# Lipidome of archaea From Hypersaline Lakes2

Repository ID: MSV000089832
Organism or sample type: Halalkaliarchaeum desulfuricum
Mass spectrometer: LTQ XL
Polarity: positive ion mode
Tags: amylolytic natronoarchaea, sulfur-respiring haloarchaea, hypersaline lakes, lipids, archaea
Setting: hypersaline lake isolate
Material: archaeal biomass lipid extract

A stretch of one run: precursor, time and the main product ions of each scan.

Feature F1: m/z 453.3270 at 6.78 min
strong (>30%): 435.3583 417.3680
medium (5-30%): 451.4666 436.4614 434.7228 418.4261 399.4514 293.2094 241.2107 225.1468 223.2429 209.1924 141.1293
weak (<5%): 279.1366

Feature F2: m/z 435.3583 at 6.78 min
strong (>30%): 417.3513 239.2638
medium (5-30%): 418.2764 399.3988 367.3942 361.4451 297.0538 295.3645 293.1823 279.2372 269.3243 225.2456 209.2206 169.0881

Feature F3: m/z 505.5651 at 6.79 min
strong (>30%): 503.3483
medium (5-30%): 489.3811 487.2947 485.4902 321.2109
weak (<5%): 486.4968 457.3673

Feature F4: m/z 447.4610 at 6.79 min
strong (>30%): 445.4069
medium (5-30%): 428.5081 413.2222
weak (<5%): 431.4801 430.5124 427.3393 401.3730 195.1104

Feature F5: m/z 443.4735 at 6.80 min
strong (>30%): 425.3295
medium (5-30%): 441.4291 427.4650 426.3451 424.4955 423.3897 297.1953 229.2031
weak (<5%): 407.4130 406.2583 357.2834 339.3115 299.3674

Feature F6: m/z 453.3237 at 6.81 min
strong (>30%): 435.3000 417.3059
medium (5-30%): 451.4010 436.3299 418.4161 399.4554 293.2829 223.1995 209.2013 141.0553
weak (<5%): 361.3227 359.3970 319.3098 275.3232

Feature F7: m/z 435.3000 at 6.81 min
strong (>30%): 417.3616
medium (5-30%): 418.4634 367.0568 319.3138 297.3333 295.3568 269.2935 265.2936 241.2733 227.1732 225.1863 223.2290 209.2098 169.1883

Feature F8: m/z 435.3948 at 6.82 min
strong (>30%): 417.3266
medium (5-30%): 433.3813 418.3570 399.4488 361.3913 319.3045 293.2436 279.2107 267.2981 239.2973 227.2003 225.2706 223.2231 209.0518

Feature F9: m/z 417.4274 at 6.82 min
strong (>30%): 415.4013 399.4119
medium (5-30%): 400.3991 398.3406 397.3055 389.4267 361.2823 333.3936 307.3820 267.3073 251.1846 239.2334 209.0614 189.2431

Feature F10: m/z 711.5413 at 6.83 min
strong (>30%): 709.5298 406.4312
medium (5-30%): 694.6744 693.5856 692.7079 691.5693 675.5179 674.3817 649.5453 407.4555 368.3699
weak (<5%): 695.4201 650.5833 408.4229

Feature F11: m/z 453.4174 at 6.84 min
strong (>30%): 435.3570 417.3111
medium (5-30%): 451.3798 436.4487 418.3421 399.4043 293.2785 241.2554 225.2200 223.2468
weak (<5%): 433.3302 361.2593 275.1891 267.2981

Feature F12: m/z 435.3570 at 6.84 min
strong (>30%): 417.2787 239.1721
medium (5-30%): 418.4339 399.4104 377.4235 361.4346 321.2610 297.1729 295.3365 293.2974 277.2208 275.1483 269.2884 267.3210

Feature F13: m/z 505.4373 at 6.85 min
strong (>30%): 503.4306
medium (5-30%): 489.4088 487.4336 486.5267 485.5410
weak (<5%): 457.5016 321.3034

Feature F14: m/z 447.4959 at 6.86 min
strong (>30%): 445.4225
medium (5-30%): 431.5084 429.3589 428.4620 427.3557 413.3592
weak (<5%): 430.4425 409.3534 195.1627

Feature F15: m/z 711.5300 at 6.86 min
strong (>30%): 406.4134
medium (5-30%): 709.6074 695.6262 694.7228 693.5552 692.5202 691.5513 675.5690 674.6107
weak (<5%): 651.3535 453.4331 368.3950

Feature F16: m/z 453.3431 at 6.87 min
strong (>30%): 435.3742 417.3810
medium (5-30%): 451.4301 436.4529 434.4944 399.3571 293.2933 223.2319
weak (<5%): 418.4166 279.2526 275.3146 269.2188 221.2131 209.2670

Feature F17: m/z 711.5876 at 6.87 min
strong (>30%): 406.4521
medium (5-30%): 709.5661 695.4971 694.7464 693.6408 692.4890 691.5467 675.5126 674.4315 649.6241 407.4619
weak (<5%): 405.4189 396.9773 353.2208

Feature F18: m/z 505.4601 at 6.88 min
strong (>30%): 503.4320
medium (5-30%): 489.5767 487.4046
weak (<5%): 486.3741 485.3571 457.4587 403.4682 321.1794

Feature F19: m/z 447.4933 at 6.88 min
strong (>30%): 445.3998
medium (5-30%): 430.3907 429.3851 428.3014 427.3877 413.3808 411.4272
weak (<5%): 431.4029 409.3714

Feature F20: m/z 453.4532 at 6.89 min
strong (>30%): 435.3732 417.3537
medium (5-30%): 451.4378 436.4573 434.4088 433.3808 418.4250 399.4556 293.2720 241.2914 225.1189 209.2454
weak (<5%): 321.3002 166.1615

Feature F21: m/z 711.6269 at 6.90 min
strong (>30%): 709.5576 407.4483 406.4486
medium (5-30%): 695.5070 694.5827 693.5858 692.5509 691.6354 674.4282 651.7497 397.3347
weak (<5%): 676.7805 675.6108 665.6555

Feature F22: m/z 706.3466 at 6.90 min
strong (>30%): 689.4554 672.4667 671.4436
medium (5-30%): 690.4617 688.8516
weak (<5%): 657.5954 443.3510

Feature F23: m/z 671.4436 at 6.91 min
strong (>30%): 457.3388 443.2445 229.1226
medium (5-30%): 585.2868 571.4139 567.4758 511.3199 475.2514 458.4396 444.3529 429.3774 425.3887 243.1844 143.1810

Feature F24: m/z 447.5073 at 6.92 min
strong (>30%): 445.3905
medium (5-30%): 431.3223 429.3456 428.5003 427.4636 413.3720
weak (<5%): 430.4079 389.3404 387.3933 233.1819 195.1653

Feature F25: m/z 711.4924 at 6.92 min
strong (>30%): 709.5521 694.9891 406.4303
medium (5-30%): 695.8402 693.5544 692.4892 691.6025 677.5731 675.5417 674.5912 653.6520 649.5627 407.4077
weak (<5%): 368.7577

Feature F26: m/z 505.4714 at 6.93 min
strong (>30%): 503.4289
medium (5-30%): 489.5931 487.4322 486.5384 485.4829
weak (<5%): 445.4102 321.2508

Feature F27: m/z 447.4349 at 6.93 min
strong (>30%): 445.3467
medium (5-30%): 431.3898 429.3705 428.3926 427.4143 413.3991
weak (<5%): 430.3910 411.0290 387.3383 195.2402

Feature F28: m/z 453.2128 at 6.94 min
strong (>30%): 435.2816 417.3760
medium (5-30%): 451.3602 436.2810 433.4863 399.4383 293.2838 287.2405 269.3131 225.2385 223.1364 166.2129 123.1043
weak (<5%): 209.2120

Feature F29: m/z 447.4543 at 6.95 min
strong (>30%): 445.3928
medium (5-30%): 430.4179 429.3820 428.4550 427.4956 413.3607
weak (<5%): 431.4164 195.1071

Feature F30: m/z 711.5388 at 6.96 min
strong (>30%): 709.4960 406.3497
medium (5-30%): 695.4405 694.6640 693.4981 692.6083 691.6568 676.4646 674.5248 407.3886
weak (<5%): 675.5389 665.5699 650.4792 649.4461

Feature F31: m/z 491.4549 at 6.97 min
strong (>30%): 239.1592
medium (5-30%): 403.4635 385.3380 342.3730 341.2938 240.2247 221.1850 177.1603
weak (<5%): 386.3559

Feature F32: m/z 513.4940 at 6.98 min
strong (>30%): 511.4647 495.4853 494.4890
medium (5-30%): 496.5322 493.3366 479.2502 477.4602 459.3730 455.3597 327.3013
weak (<5%): 497.4458 453.1997 301.2925 290.9105

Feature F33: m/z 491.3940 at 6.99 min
strong (>30%): 239.1389 133.0851
medium (5-30%): 447.4590 403.4342 385.3067 342.3959 341.2932 297.3697 240.2195 221.1547 195.1869
weak (<5%): 448.5031 386.3935 151.1704

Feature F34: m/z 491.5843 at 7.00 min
strong (>30%): 239.1967
medium (5-30%): 475.4009 447.5020 403.4253 385.2726 341.3570 297.2751 240.2021 221.1847 177.1060
weak (<5%): 489.4522 386.3852 195.2142 151.1780

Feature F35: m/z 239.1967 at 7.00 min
strong (>30%): 133.1059
medium (5-30%): 177.1830 134.0872 89.0582
weak (<5%): 221.1839 195.0980

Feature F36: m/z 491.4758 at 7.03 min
strong (>30%): 239.1283 133.0772
medium (5-30%): 447.3974 403.4137 386.4098 385.3503 342.3933 341.2937 297.3537 240.2232 221.2275 177.1088 151.1229
weak (<5%): 195.2405

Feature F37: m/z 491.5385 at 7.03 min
strong (>30%): 239.1960 133.1519
medium (5-30%): 475.4935 447.4339 403.3768 386.4044 385.2624 341.3384 297.3212 240.2405 221.2118 177.1226
weak (<5%): 195.1750 151.1588

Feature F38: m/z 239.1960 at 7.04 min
strong (>30%): 133.1002
medium (5-30%): 195.2276 177.1751 151.1587
weak (<5%): 221.2454

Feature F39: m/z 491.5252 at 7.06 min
strong (>30%): 239.1394 133.0954
medium (5-30%): 447.3836 403.4318 385.3005 341.2542 240.1456 221.1946 177.1287 151.1582
weak (<5%): 386.3032 342.3725 253.2138 195.1633

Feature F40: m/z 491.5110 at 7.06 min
strong (>30%): 239.1666 133.1088
medium (5-30%): 447.5099 403.4788 386.4299 385.3039 341.2809 240.1690 221.1539 177.2311
weak (<5%): 475.3084 448.5485 342.3533 195.1324

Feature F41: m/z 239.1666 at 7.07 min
strong (>30%): 133.0944
medium (5-30%): 195.1582
weak (<5%): 221.0560 134.1004

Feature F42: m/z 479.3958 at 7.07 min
strong (>30%): 461.3710 443.3107
medium (5-30%): 462.3790 459.4527 425.4782 319.2701
weak (<5%): 444.3811 305.3084 301.2778 295.2687 277.1978 249.1315 235.1142 221.1800

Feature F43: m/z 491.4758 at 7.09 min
strong (>30%): 239.1828 133.1678
medium (5-30%): 447.4529 403.4226 386.3205 385.3496 342.3614 341.2965 297.3669 240.2538 221.2047 177.1839

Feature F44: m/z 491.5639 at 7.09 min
strong (>30%): 239.1938 133.0861
medium (5-30%): 447.3969 403.4234 386.3368 385.2360 341.3826 297.3226 240.2656 221.2038 177.1950
weak (<5%): 475.2612 195.2264 151.1931

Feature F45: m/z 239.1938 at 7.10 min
strong (>30%): 133.0928
medium (5-30%): 221.2255 195.1874 177.0730

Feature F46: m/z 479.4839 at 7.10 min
strong (>30%): 461.3190 443.3981
medium (5-30%): 462.4557 459.2787 444.4869 319.2472 225.1879
weak (<5%): 425.4568 369.3556 295.3367 279.1815 267.1346 251.2700 249.3102

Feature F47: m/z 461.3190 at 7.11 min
strong (>30%): 443.3728
medium (5-30%): 444.5083 441.4735 425.4762 415.5056 393.3978 355.3103 323.1531 321.2991 311.2784 295.1069 268.3238 207.2307 195.2031

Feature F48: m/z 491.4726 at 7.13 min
strong (>30%): 239.2156 133.0836
medium (5-30%): 447.4727 403.4718 385.3304 342.3169 341.2445 297.3501 240.1883 221.0767
weak (<5%): 386.4605 195.1066

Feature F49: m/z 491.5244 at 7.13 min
strong (>30%): 341.3634 239.1981
medium (5-30%): 447.4873 403.3569 386.3953 385.3092 297.3038 240.2211 221.1851 177.1583 151.1464
weak (<5%): 195.1348 111.0991

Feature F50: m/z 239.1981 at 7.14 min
strong (>30%): 177.1367
medium (5-30%): 221.1431 195.2256

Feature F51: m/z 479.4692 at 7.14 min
strong (>30%): 461.4290 443.3627
medium (5-30%): 477.4824 462.4245 460.5067 444.3997 425.2718 319.3281
weak (<5%): 301.3094 293.2405 277.2854 225.2002 223.2558 169.1585

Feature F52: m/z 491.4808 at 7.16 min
strong (>30%): 239.2047 133.1027
medium (5-30%): 447.4593 386.3306 385.2962 341.2984 221.1688
weak (<5%): 403.4785 342.4225 253.3192 195.1408 151.1972

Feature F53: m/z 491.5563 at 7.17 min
strong (>30%): 239.2325
medium (5-30%): 447.4842 403.3999 386.3955 385.2653 341.3207 297.3518 240.2992 221.1794 177.2140
weak (<5%): 342.3442 195.1605

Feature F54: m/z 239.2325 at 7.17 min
strong (>30%): 133.1457
medium (5-30%): 195.2255 177.1926 89.0640

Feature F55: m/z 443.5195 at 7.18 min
strong (>30%): 426.4892 425.3663
medium (5-30%): 441.5150 424.3656 415.4678 333.3662 321.3495 319.2712 307.2817 305.3277 237.2934 229.1742 223.2474 211.2286

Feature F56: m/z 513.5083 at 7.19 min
strong (>30%): 511.4652
medium (5-30%): 494.4451
weak (<5%): 495.4507

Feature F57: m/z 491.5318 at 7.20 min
strong (>30%): 239.1762 133.0873
medium (5-30%): 447.4284 403.4454 385.2839 342.4009 341.3362 297.2728 240.2024 221.1345 177.2238
weak (<5%): 386.2834 195.1856

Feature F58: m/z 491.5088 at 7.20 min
strong (>30%): 239.1948 133.1276
medium (5-30%): 447.5075 403.3545 385.3357 341.3361 297.2879 240.1801 221.2048 177.2052
weak (<5%): 386.4775 342.3490 195.1922 151.1809

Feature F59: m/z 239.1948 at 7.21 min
strong (>30%): 133.1227
medium (5-30%): 177.1908 151.0961
weak (<5%): 221.2661 134.1632

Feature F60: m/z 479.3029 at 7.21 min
strong (>30%): 461.4845 443.4081
medium (5-30%): 463.5082 462.5399 460.8528 459.3760 337.3100 319.3374 267.3323
weak (<5%): 477.4025 444.3474 425.3471 295.2895 209.2406

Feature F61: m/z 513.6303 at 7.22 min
strong (>30%): 511.4204
medium (5-30%): 494.4820
weak (<5%): 495.4443

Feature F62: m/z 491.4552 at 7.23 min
strong (>30%): 239.1777 133.1595
medium (5-30%): 447.3907 403.4975 385.3860 342.4208 341.2937 240.2332 221.2740 177.1322 151.1667
weak (<5%): 448.4066 386.3840 195.2512

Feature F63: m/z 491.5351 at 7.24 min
strong (>30%): 239.1748
medium (5-30%): 447.4618 403.4757 386.3593 385.2382 341.3853 297.3110 221.1870 177.2056
weak (<5%): 457.3794 195.1549

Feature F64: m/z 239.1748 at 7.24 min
strong (>30%): 177.1681 151.1463
medium (5-30%): 221.1189 195.2174

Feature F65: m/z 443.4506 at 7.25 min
strong (>30%): 425.3661
medium (5-30%): 441.4498 427.4608 426.4060 424.3557 423.3926 265.2610 229.0677 215.2168
weak (<5%): 415.3676 357.2397 339.3944 297.3389 209.0863

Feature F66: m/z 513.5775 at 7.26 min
strong (>30%): 511.4636
weak (<5%): 495.4471 494.4930

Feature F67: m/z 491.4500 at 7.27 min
strong (>30%): 239.1758 133.0825
medium (5-30%): 447.4837 385.3378 341.2595 240.2057 221.1344 177.2186
weak (<5%): 403.4639 386.3893 342.3560 195.1983 151.1915 134.1398

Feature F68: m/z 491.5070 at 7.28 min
strong (>30%): 239.1542 133.1618
medium (5-30%): 457.3640 447.4560 403.4273 386.3571 385.3038 341.2599 240.1797 221.2101 177.1575 151.1388
weak (<5%): 342.3698 195.2456

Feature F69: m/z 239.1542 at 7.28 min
strong (>30%): 177.1773 133.1571
medium (5-30%): 195.1523 151.1113 134.1347 89.1170
weak (<5%): 221.1976

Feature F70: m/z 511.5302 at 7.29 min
strong (>30%): 492.4884
medium (5-30%): 493.5159

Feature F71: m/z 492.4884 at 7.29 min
strong (>30%): 386.4214 342.3419 240.2122 239.1337 133.1124
medium (5-30%): 447.4861 387.3803 385.4523 343.4107 298.2310 241.2347 178.2037 177.2052 151.1943

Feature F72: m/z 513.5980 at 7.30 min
strong (>30%): 511.4323

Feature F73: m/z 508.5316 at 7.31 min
strong (>30%): 491.4481
medium (5-30%): 492.5786 490.5958 489.4333

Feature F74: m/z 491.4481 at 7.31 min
strong (>30%): 239.1677 133.1674
medium (5-30%): 447.4255 403.4066 385.2633 341.2888 297.2626 240.2878 221.1972 177.1203
weak (<5%): 386.4121 342.3816 195.1538

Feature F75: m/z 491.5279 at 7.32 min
strong (>30%): 239.1977 133.1329
medium (5-30%): 457.3907 447.4420 403.4659 385.2908 341.2600 240.1674 221.2152 177.1815 151.0861
weak (<5%): 386.3529 261.2994 195.2350

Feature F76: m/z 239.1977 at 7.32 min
strong (>30%): 133.1315
medium (5-30%): 195.1736 177.2270 89.0743
weak (<5%): 221.0795

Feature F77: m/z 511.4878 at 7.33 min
strong (>30%): 492.4750
medium (5-30%): 493.4305

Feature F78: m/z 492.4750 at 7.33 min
strong (>30%): 386.3290 240.1811 177.1266
medium (5-30%): 448.5323 404.4465 385.4348 299.2642 298.3719 241.1690 178.1971 151.1058
weak (<5%): 387.2776 179.0193 156.1028

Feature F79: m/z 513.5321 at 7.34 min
strong (>30%): 511.4384
weak (<5%): 494.5783

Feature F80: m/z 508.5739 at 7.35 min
strong (>30%): 491.4019
medium (5-30%): 492.5428 489.4799

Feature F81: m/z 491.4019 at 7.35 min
strong (>30%): 239.1901
medium (5-30%): 447.4754 385.3023 341.1908 297.2710 240.1633 221.2325 177.2082
weak (<5%): 457.4497 403.3517 386.3979 253.2299

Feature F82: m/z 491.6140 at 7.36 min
strong (>30%): 239.1642 133.0802
medium (5-30%): 457.3954 447.4157 385.2558 341.3380 297.3484 261.3183 240.2626 221.1403 177.2093
weak (<5%): 403.4583 386.3721 151.1866

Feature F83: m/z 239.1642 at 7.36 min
strong (>30%): 177.1025 151.1696 89.0948
medium (5-30%): 221.1985 195.2204 134.1761

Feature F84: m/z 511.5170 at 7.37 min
strong (>30%): 492.4621
medium (5-30%): 493.5372

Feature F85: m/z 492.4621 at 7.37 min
strong (>30%): 342.2634 240.2225 239.2100 133.1631
medium (5-30%): 448.4012 387.3041 386.2996 341.2480 298.2568 297.2312 241.2851 222.1767 195.0114 151.1503

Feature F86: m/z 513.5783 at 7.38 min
strong (>30%): 511.4529

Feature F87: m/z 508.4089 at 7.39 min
strong (>30%): 491.4652
medium (5-30%): 492.5510 490.6750 489.4991

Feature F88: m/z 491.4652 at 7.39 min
strong (>30%): 239.1462 133.1163
medium (5-30%): 457.4763 447.4929 385.2663 341.3408 240.1915 221.1801 177.1214
weak (<5%): 339.2681 195.1826 151.1949 111.1364

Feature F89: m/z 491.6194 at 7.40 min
strong (>30%): 239.1745 133.0885
medium (5-30%): 457.4306 447.4631 385.2446 341.3128 240.1779 221.1932 177.1743 151.1388
weak (<5%): 458.4698 403.4566 261.1547 195.2455

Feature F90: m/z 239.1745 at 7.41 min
strong (>30%): 133.1745
medium (5-30%): 177.2042 151.1946
weak (<5%): 134.1629

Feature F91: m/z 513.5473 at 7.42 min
strong (>30%): 511.4402
